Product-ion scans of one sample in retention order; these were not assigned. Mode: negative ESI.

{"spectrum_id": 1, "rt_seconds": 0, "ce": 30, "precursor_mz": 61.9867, "mass": [61.9867], "relInt": [999]}

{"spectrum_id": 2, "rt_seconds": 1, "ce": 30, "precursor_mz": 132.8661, "mass": [51.4763, 68.7133, 79.6376, 86.1809, 132.8661], "relInt": [11, 11, 12, 14, 999]}

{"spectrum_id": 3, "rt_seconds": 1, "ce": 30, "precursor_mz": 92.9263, "mass": [53.0503, 68.8974, 92.9262], "relInt": [79, 81, 999]}

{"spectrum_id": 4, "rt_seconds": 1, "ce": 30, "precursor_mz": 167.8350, "mass": [86.0579, 132.8660, 167.8349], "relInt": [10, 999, 188]}

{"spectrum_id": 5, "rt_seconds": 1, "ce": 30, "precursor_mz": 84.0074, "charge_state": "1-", "mass": [58.4241, 64.5909, 72.7689, 73.4979], "relInt": [659, 722, 999, 860]}

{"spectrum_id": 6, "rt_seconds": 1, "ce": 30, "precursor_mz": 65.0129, "mass": [64.0051, 65.0128], "relInt": [46, 999]}

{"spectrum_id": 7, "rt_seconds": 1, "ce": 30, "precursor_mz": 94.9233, "mass": [76.9682, 94.9236], "relInt": [264, 999]}

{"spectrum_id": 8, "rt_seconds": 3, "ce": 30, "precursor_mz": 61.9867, "mass": [61.9867], "relInt": [999]}

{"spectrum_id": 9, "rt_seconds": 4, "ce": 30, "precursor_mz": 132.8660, "mass": [90.6658, 132.8660], "relInt": [14, 999]}

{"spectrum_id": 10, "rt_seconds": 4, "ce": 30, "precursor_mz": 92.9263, "mass": [54.9366, 71.9191, 85.0807, 92.9264], "relInt": [102, 92, 101, 999]}

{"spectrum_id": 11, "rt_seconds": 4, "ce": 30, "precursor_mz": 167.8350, "mass": [132.8660, 141.0194, 167.8350], "relInt": [999, 12, 199]}

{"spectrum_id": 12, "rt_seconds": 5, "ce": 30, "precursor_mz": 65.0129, "mass": [61.5261, 65.0128], "relInt": [11, 999]}

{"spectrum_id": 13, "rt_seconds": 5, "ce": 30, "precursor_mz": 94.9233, "mass": [55.3383, 61.5017, 72.1388, 76.9682, 79.7813, 94.9234], "relInt": [133, 131, 135, 267, 116, 999]}

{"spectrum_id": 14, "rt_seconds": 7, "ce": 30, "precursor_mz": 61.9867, "mass": [61.9867], "relInt": [999]}

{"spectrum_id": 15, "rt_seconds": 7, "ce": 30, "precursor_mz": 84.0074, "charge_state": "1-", "mass": [54.1335, 56.2961, 56.9950, 59.6871], "relInt": [999, 718, 760, 824]}

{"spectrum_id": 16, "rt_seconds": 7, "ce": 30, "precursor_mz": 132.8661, "mass": [72.9523, 132.8660], "relInt": [10, 999]}

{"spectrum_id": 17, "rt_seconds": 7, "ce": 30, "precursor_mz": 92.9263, "mass": [64.0331, 82.1301, 92.9263], "relInt": [97, 104, 999]}

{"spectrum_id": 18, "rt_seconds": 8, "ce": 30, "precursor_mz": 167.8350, "mass": [78.0917, 132.8660, 167.8351], "relInt": [10, 999, 234]}

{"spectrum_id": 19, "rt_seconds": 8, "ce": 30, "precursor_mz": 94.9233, "mass": [67.0702, 76.9683, 82.9359, 94.9234], "relInt": [123, 231, 143, 999]}

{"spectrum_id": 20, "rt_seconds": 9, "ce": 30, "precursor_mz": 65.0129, "mass": [64.0049, 64.9442, 65.0128], "relInt": [16, 22, 999]}

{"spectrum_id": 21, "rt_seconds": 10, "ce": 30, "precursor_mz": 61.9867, "mass": [61.9867], "relInt": [999]}

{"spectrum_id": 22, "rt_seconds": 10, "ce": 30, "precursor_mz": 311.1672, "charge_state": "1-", "mass": [183.0107, 311.1671], "relInt": [45, 999]}

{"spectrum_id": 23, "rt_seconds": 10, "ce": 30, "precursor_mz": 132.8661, "mass": [61.5163, 66.4441, 69.9251, 82.4854, 132.8661], "relInt": [11, 12, 12, 12, 999]}

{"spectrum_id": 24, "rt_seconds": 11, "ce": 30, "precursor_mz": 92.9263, "mass": [67.2615, 67.8874, 69.8876, 74.5039, 92.9264], "relInt": [78, 82, 86, 81, 999]}

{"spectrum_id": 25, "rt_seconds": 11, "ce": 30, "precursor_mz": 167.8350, "mass": [132.8661, 167.8350], "relInt": [999, 180]}

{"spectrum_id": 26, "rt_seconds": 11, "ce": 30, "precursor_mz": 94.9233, "mass": [54.0498, 76.9681, 94.9231], "relInt": [114, 513, 999]}

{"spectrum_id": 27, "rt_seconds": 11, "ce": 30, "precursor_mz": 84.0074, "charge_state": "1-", "mass": [51.7318, 57.1944, 78.9740], "relInt": [999, 889, 855]}

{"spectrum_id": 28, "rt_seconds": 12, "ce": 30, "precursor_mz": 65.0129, "mass": [64.0050, 64.9441, 65.0128], "relInt": [14, 13, 999]}

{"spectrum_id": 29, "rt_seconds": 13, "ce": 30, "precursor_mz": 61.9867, "mass": [61.9867], "relInt": [999]}

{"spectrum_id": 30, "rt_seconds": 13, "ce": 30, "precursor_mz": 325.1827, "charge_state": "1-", "mass": [183.0104, 224.8734, 325.1828], "relInt": [14, 14, 999]}

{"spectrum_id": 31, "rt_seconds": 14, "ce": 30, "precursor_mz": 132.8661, "mass": [50.3283, 59.8136, 60.7842, 76.4367, 83.8809, 110.9683, 126.6337, 132.8660], "relInt": [14, 13, 12, 13, 13, 12, 12, 999]}

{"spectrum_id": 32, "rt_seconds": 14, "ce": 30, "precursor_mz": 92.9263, "mass": [51.3074, 51.8670, 55.3343, 92.9263], "relInt": [59, 61, 69, 999]}

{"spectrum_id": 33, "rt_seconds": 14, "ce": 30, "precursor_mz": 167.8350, "mass": [132.8660, 167.8349], "relInt": [999, 234]}

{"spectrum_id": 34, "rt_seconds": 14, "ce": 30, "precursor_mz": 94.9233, "mass": [76.9682, 84.8736, 94.9232], "relInt": [580, 137, 999]}

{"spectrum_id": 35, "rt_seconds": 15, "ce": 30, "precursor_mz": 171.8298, "mass": [63.9189, 125.1265, 134.8635, 136.8610, 153.1342, 171.8297], "relInt": [20, 22, 999, 900, 21, 411]}

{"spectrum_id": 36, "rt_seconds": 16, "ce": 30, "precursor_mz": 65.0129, "mass": [64.9444, 65.0128], "relInt": [10, 999]}

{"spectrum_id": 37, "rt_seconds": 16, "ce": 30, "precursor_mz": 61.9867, "mass": [61.9867], "relInt": [999]}

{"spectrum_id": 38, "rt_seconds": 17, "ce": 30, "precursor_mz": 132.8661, "mass": [53.1932, 53.9931, 76.1929, 93.4843, 132.8660], "relInt": [12, 11, 15, 15, 999]}

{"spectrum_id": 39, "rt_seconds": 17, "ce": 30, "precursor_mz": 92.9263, "mass": [88.4180, 92.9263], "relInt": [93, 999]}

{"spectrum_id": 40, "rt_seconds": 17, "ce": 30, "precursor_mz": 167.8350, "mass": [99.0222, 132.8660, 167.8350], "relInt": [10, 999, 216]}

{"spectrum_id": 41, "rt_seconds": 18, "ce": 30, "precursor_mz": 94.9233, "mass": [53.4154, 73.4318, 76.9687, 94.9234], "relInt": [94, 99, 215, 999]}

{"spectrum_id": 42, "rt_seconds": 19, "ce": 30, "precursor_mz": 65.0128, "mass": [64.0052, 64.9440, 65.0128], "relInt": [22, 15, 999]}

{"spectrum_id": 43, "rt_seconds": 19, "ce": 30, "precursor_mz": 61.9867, "mass": [61.9867], "relInt": [999]}

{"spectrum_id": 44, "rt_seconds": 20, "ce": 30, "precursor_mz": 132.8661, "mass": [56.4132, 61.7008, 75.6433, 132.8660], "relInt": [13, 15, 13, 999]}

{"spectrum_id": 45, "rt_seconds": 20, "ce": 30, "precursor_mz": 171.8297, "mass": [134.8637, 135.0896, 136.8611, 171.8297], "relInt": [999, 26, 957, 414]}

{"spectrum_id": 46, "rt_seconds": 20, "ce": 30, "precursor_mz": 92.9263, "mass": [71.8783, 92.9264], "relInt": [80, 999]}

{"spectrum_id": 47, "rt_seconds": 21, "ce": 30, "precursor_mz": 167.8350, "mass": [132.8660, 141.0189, 153.0053, 167.8349], "relInt": [999, 13, 10, 195]}

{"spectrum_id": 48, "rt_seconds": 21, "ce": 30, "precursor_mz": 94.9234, "mass": [76.9684, 94.9233], "relInt": [210, 999]}

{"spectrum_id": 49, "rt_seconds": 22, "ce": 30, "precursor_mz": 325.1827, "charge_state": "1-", "mass": [121.8407, 163.0662, 163.1592, 183.0107, 266.1632, 325.1825], "relInt": [11, 10, 10, 40, 10, 999]}

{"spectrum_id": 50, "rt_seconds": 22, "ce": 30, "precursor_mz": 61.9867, "mass": [61.9867], "relInt": [999]}

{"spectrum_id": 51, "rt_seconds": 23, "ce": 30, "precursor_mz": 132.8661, "mass": [54.5130, 61.5012, 71.3869, 90.9244, 107.9340, 132.8660], "relInt": [15, 15, 13, 14, 14, 999]}

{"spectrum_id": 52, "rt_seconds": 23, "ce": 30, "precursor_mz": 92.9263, "mass": [51.1429, 74.6803, 92.9262], "relInt": [90, 69, 999]}

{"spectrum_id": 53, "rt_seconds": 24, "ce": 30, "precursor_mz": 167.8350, "mass": [132.8660, 167.8351], "relInt": [999, 195]}

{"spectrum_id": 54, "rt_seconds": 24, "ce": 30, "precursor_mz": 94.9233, "mass": [54.2542, 72.7838, 76.9680, 77.1589, 85.2382, 94.9235], "relInt": [99, 114, 348, 104, 108, 999]}

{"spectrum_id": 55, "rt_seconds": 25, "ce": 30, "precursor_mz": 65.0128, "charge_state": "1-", "mass": [57.1582, 65.0128], "relInt": [10, 999]}

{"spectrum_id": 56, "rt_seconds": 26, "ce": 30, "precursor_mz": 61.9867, "mass": [61.9867], "relInt": [999]}

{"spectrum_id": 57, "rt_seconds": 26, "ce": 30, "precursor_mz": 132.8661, "mass": [53.0111, 60.3928, 75.1440, 87.7884, 90.6913, 132.8661], "relInt": [11, 12, 14, 14, 13, 999]}

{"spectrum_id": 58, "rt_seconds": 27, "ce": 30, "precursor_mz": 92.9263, "mass": [54.1953, 63.8552, 63.8921, 64.2054, 64.3074, 84.2145, 92.9264], "relInt": [75, 77, 78, 82, 78, 84, 999]}

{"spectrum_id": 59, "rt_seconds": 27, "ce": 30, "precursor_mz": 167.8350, "mass": [132.8661, 167.8351], "relInt": [999, 184]}

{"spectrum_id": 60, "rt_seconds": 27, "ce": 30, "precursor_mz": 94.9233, "mass": [71.7829, 72.2152, 76.9684, 94.9235], "relInt": [132, 130, 330, 999]}

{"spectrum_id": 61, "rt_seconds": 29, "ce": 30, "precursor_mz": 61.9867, "mass": [61.9867], "relInt": [999]}

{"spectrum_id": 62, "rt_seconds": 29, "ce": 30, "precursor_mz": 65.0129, "mass": [64.0053, 65.0128], "relInt": [15, 999]}

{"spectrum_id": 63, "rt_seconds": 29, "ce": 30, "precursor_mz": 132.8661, "mass": [105.5858, 105.7923, 132.8661], "relInt": [11, 12, 999]}

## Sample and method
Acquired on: Thermo Q Exactive Plus Orbitrap
Study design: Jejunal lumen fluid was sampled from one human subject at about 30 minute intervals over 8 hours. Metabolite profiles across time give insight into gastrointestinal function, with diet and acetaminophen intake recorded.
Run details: run type: pooled QC; method: HILIC, negative mode; material: Jejunum
Dataset: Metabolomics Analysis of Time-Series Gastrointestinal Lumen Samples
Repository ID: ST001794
